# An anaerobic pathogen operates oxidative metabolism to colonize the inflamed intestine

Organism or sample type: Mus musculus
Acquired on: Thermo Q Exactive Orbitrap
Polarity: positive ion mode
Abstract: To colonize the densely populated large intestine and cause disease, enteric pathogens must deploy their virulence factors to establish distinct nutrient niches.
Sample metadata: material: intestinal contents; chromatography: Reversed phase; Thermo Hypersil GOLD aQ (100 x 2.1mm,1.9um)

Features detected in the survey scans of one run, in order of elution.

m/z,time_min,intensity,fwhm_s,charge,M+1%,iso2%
74.096,14.50,2.5e6,2,-,-,-
407.279,14.50,2.0e6,3,1,24,4
83.061,14.53,1.7e6,5,-,-,-
158.154,14.53,4.0e6,4,1,10,1
74.096,14.53,2.9e6,7,-,-,-
90.526,14.55,7.8e5,7,-,-,-
490.353,14.58,8.5e5,3,1,35,4
423.274,14.58,2.7e6,2,1,27,4
273.254,14.59,6.0e6,9,-,-,-
83.061,14.60,2.1e6,3,-,-,-
250.178,14.60,1.6e6,8,1,15,-
118.086,14.61,2.3e6,4,-,-,-
274.257,14.61,1.0e6,8,1,8,-
229.199,14.61,1.9e6,8,-,-,-
279.093,14.62,2.2e6,3,1,20,2
80.050,14.62,7.9e5,32,-,-,-
118.086,14.63,2.4e6,2,-,-,-
74.096,14.63,2.1e6,3,-,-,-
511.303,14.63,7.7e5,3,1,31,6
517.316,14.66,2.3e6,2,1,32,5
424.306,14.66,1.6e6,3,1,26,3
482.348,14.66,1.2e6,2,1,31,4
534.342,14.66,1.1e6,2,1,35,7
83.061,14.69,1.8e6,8,-,-,-
74.096,14.69,2.0e6,1,-,-,-
321.170,14.71,9.1e5,3,1,19,-
389.268,14.73,1.1e6,3,1,24,4
90.526,14.73,7.8e5,10,-,-,-
118.086,14.77,2.4e6,4,-,-,-
118.086,14.79,2.4e6,2,-,-,-
74.096,14.80,2.0e6,1,-,-,-
83.061,14.80,1.9e6,1,-,-,-
272.185,14.80,1.1e6,3,1,17,-
255.159,14.80,1.1e6,3,1,15,-
300.217,14.80,1.8e6,3,1,19,-
80.050,14.80,8.0e5,3,-,-,-
74.096,14.81,2.2e6,2,-,-,-
90.526,14.81,7.5e5,3,-,-,-
118.086,14.82,2.5e6,2,-,-,-
83.061,14.82,2.1e6,3,-,-,-
454.352,14.82,1.6e6,2,1,27,5
373.274,14.83,4.9e6,3,1,26,3
391.284,14.83,1.4e6,2,1,27,3
118.086,14.84,2.5e6,1,-,-,-
74.096,14.84,2.2e6,1,-,-,-
80.050,14.84,7.8e5,2,-,-,-
452.337,14.85,9.3e5,3,1,30,4
424.306,14.86,4.8e6,3,1,26,4
371.258,14.86,7.5e5,3,1,28,-
118.086,14.86,2.3e6,2,-,-,-
83.061,14.88,2.0e6,4,-,-,-
90.526,14.89,8.1e5,3,-,-,-
407.279,14.90,2.1e6,3,1,26,5
118.086,14.91,2.4e6,2,-,-,-
555.310,14.91,8.8e5,2,1,31,4
382.258,14.91,1.2e6,2,1,24,-
74.096,14.92,2.3e6,3,-,-,-
83.061,14.93,2.6e6,3,-,-,-
87.081,14.93,9.8e5,71,-,-,-
391.284,14.94,7.1e6,3,1,27,4
468.332,14.94,2.9e6,3,1,23,5
92.733,14.94,2.4e6,2,-,-,-
431.276,14.94,1.9e6,4,1,29,-
92.844,14.94,1.3e6,2,-,-,-
319.190,14.94,4.7e6,4,1,22,-
924.542,14.94,1.6e6,4,1,46,19
90.841,14.94,1.2e6,2,-,-,-
244.638,14.94,1.0e6,2,2,35,-
799.571,14.94,7.3e5,2,1,49,-
408.311,14.95,2.1e6,1,1,29,-
106.578,14.95,1.3e6,3,-,-,-
862.640,14.95,1.4e6,4,1,58,19
118.086,14.96,2.4e6,1,-,-,-
74.096,14.97,2.7e6,5,-,-,-
80.050,14.97,8.8e5,27,-,-,-
118.086,14.97,2.6e6,1,-,-,-
85.085,14.97,7.2e5,22,-,-,-
118.086,14.98,2.5e6,4,-,-,-
490.352,15.01,8.0e5,3,1,31,6
518.384,15.01,7.7e5,3,1,33,7
564.356,15.02,1.0e6,3,1,31,5
489.321,15.03,1.3e6,3,1,32,5
358.259,15.04,1.2e6,2,1,22,2
90.526,15.05,8.4e5,27,-,-,-
118.086,15.06,2.1e6,3,-,-,-
74.096,15.07,2.3e6,2,-,-,-
118.086,15.10,2.2e6,3,-,-,-
118.086,15.13,2.5e6,2,-,-,-
83.061,15.14,2.0e6,4,-,-,-
343.295,15.15,3.4e6,3,1,20,2
230.248,15.15,1.3e6,3,1,17,-
357.279,15.15,1.2e6,3,1,24,3
74.096,15.17,2.8e6,6,-,-,-
84.081,15.18,8.2e6,1,-,-,-
74.096,15.19,3.0e6,1,-,-,-
290.269,15.20,7.0e6,3,1,18,1
74.096,15.21,3.1e6,1,-,-,-
83.061,15.22,2.0e6,1,-,-,-
362.326,15.23,8.4e5,3,1,22,-
317.269,15.23,1.6e6,3,1,19,-
281.248,15.23,9.5e5,3,1,19,-
299.258,15.23,8.7e5,3,1,19,-
432.238,15.25,2.4e6,3,1,25,4
404.207,15.25,1.1e6,3,1,26,4
84.081,15.26,8.1e6,1,-,-,-
74.096,15.27,3.5e6,7,-,-,-
391.284,15.27,1.2e6,3,1,29,4
118.086,15.30,2.5e6,4,-,-,-
288.253,15.30,9.1e5,3,1,16,-
84.081,15.32,7.7e6,2,-,-,-
74.096,15.34,3.4e6,5,-,-,-
83.061,15.34,1.8e6,5,1,1,-
84.081,15.35,8.3e6,2,1,0,-
374.290,15.35,8.2e5,3,1,24,-
501.321,15.36,1.6e6,3,1,33,6
518.348,15.36,8.0e5,3,1,35,6
84.081,15.36,8.1e6,1,-,-,-
84.081,15.38,7.9e6,1,-,-,-
118.086,15.39,2.3e6,2,-,-,-
84.081,15.39,7.9e6,3,-,-,-
200.237,15.40,8.4e5,3,1,15,-
118.086,15.41,2.3e6,1,-,-,-
118.086,15.42,2.3e6,2,-,-,-
364.212,15.43,3.5e6,3,1,23,2
336.180,15.43,2.1e6,3,1,21,2
319.154,15.43,1.4e6,3,1,18,1
118.086,15.44,2.1e6,1,-,-,-
83.061,15.45,1.9e6,4,-,-,-
80.050,15.45,8.4e5,9,-,-,-
74.096,15.46,3.4e6,2,-,-,-
488.275,15.46,2.1e6,3,1,29,5
533.333,15.46,1.5e6,3,1,28,5
84.081,15.50,8.4e6,2,-,-,-
74.096,15.52,3.8e6,3,-,-,-
118.086,15.52,2.1e6,2,-,-,-
90.526,15.52,7.9e5,10,-,-,-
84.081,15.52,8.4e6,2,-,-,-
118.086,15.56,2.3e6,2,-,-,-
84.081,15.57,8.0e6,1,-,-,-
534.346,15.57,9.1e5,3,1,30,6
84.081,15.58,8.3e6,2,1,0,-
214.253,15.58,1.3e6,3,1,14,-
84.081,15.62,7.7e6,1,-,-,-
118.086,15.62,2.5e6,6,-,-,-
90.526,15.63,7.8e5,3,-,-,-
357.279,15.64,1.6e6,3,1,28,4
375.289,15.64,1.0e6,3,1,26,3
360.311,15.64,5.5e6,3,1,22,2
315.253,15.64,3.1e6,3,1,19,2
297.242,15.64,2.0e6,3,1,19,1
272.258,15.64,1.2e6,3,1,17,-
279.232,15.64,9.9e5,3,1,19,-
337.235,15.64,9.0e5,2,1,18,-
74.096,15.67,5.8e6,1,1,5,-
230.248,15.68,3.6e6,1,-,-,-
74.096,15.68,4.7e6,1,-,-,-
83.061,15.68,2.0e6,20,-,-,-
230.248,15.70,7.1e6,2,1,15,1
74.096,15.71,4.6e6,1,-,-,-
74.096,15.72,4.7e6,4,-,-,-
118.086,15.74,2.4e6,2,-,-,-
318.191,15.74,8.1e5,4,1,17,-
118.086,15.76,2.1e6,1,-,-,-
84.081,15.77,8.4e6,1,-,-,-
118.086,15.77,2.4e6,3,-,-,-
74.096,15.79,3.8e6,5,-,-,-
83.061,15.80,2.3e6,3,-,-,-
408.311,15.82,4.2e6,3,1,25,3
436.342,15.82,3.4e6,2,1,29,4
413.266,15.82,1.4e6,3,1,25,3
373.274,15.82,9.2e5,3,1,26,3
92.037,15.82,7.3e5,7,-,-,-
118.086,15.82,2.2e6,2,-,-,-
83.061,15.85,1.8e6,4,-,-,-
118.086,15.85,2.2e6,3,-,-,-
74.096,15.88,2.9e6,2,-,-,-
74.096,15.89,2.9e6,1,-,-,-
84.081,15.90,8.6e6,1,-,-,-
84.081,15.91,8.0e6,2,-,-,-
74.096,15.91,2.7e6,1,-,-,-
84.081,15.92,7.9e6,1,-,-,-
74.096,15.92,3.0e6,3,-,-,-
84.081,15.93,7.6e6,1,-,-,-
84.081,15.94,8.1e6,1,-,-,-
118.086,15.94,2.1e6,2,-,-,-
83.061,15.95,2.0e6,4,-,-,-
118.086,15.96,2.2e6,2,-,-,-
87.081,15.98,8.1e5,19,-,-,-
118.086,15.99,2.1e6,4,-,-,-
80.050,16.00,9.5e5,17,-,-,-
84.081,16.00,8.6e6,1,-,-,-
74.096,16.02,2.7e6,1,-,-,-
485.326,16.03,1.5e6,3,1,32,6
84.081,16.04,8.1e6,2,-,-,-
74.096,16.04,2.9e6,4,-,-,-
118.086,16.05,2.1e6,2,-,-,-
74.096,16.08,3.1e6,2,-,-,-
74.096,16.10,2.5e6,1,-,-,-
118.086,16.10,2.1e6,2,-,-,-
84.081,16.11,8.0e6,2,-,-,-
